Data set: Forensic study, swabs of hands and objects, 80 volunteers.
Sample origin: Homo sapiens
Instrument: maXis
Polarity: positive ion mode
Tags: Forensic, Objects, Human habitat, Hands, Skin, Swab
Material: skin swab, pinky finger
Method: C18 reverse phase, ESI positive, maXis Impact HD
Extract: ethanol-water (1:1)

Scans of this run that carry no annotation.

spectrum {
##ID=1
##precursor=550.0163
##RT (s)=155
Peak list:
540.5051 786, 532.0092 707, 527.4859 707, 527.0059 999, 507.5018 674, 435.3080 707, 338.1192 853, 320.3954 819
303.8865 651, 292.8134 640, 245.9408 719, 163.0817 763, 159.0052 640, 115.9602 685
}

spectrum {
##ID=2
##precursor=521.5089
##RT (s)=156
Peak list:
510.5020 453, 507.5065 999, 498.4962 980, 484.1536 348, 451.4012 379, 442.4876 440, 428.4131 379, 413.9390 341
406.9476 397, 345.2070 422, 337.1001 354, 321.9344 341, 307.0132 416, 268.9315 521
}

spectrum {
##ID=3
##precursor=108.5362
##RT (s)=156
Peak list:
97.0275 864, 96.0237 864, 87.0050 999
}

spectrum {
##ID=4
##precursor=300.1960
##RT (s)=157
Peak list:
300.1943 999, 276.9182 462, 276.1182 419, 275.2436 413, 275.0886 308, 261.0970 438, 260.1119 290, 257.2472 432
239.0901 432, 234.1760 481, 202.1041 339, 137.0545 314, 114.0856 327, 79.0519 333
}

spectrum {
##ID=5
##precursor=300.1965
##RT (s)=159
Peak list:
300.1967 999, 245.1464 215, 239.0894 227, 216.1176 251, 214.0023 159, 202.9811 159, 202.1080 343, 193.1382 835
179.0863 176, 143.0959 200, 129.1048 186, 124.1347 179, 123.1149 422, 102.0921 217
}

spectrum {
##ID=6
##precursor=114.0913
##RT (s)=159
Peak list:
114.0920 999, 109.4893 129
}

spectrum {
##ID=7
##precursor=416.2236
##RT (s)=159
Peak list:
416.2219 999, 364.0275 292, 356.8606 321, 332.2234 321, 315.2285 298, 313.2045 368, 284.3442 386, 216.1233 631
213.1830 356, 208.8803 386, 202.1097 339, 168.7971 350, 127.1517 356, 123.1188 497
}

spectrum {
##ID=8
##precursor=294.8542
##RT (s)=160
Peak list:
261.8364 683, 250.1594 663, 243.0779 574, 211.0320 564, 194.9897 633, 193.1398 722, 185.0300 653, 184.1333 999
177.0200 544, 143.0973 673, 123.1203 623, 123.0761 663, 102.0890 544, 98.0681 544
}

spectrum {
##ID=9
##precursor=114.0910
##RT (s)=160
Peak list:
114.0909 999, 85.1754 51
}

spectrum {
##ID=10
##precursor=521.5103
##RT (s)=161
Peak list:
507.9900 453, 507.4957 999, 499.2419 481, 498.5034 768, 482.9735 555, 481.1752 537, 460.4934 638, 442.1616 638
433.9345 546, 355.2477 490, 299.1850 564, 283.1355 509, 198.0803 546, 176.0270 574
}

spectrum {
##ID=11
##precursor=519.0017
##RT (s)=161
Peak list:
519.0082 400, 510.0114 454, 507.4938 754, 503.0289 472, 499.4862 490, 498.4959 999, 451.4858 381, 411.9476 445
401.4763 581, 357.0410 608, 337.1125 454, 298.9512 445, 239.0456 581, 198.9766 472
}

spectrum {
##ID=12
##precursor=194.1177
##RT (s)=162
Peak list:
194.1187 999, 192.1163 478, 184.0228 436, 163.0665 418, 152.9748 254, 149.0201 91, 138.0617 212, 135.0420 272
117.0883 369, 107.0465 248, 99.0767 176, 96.0452 436
}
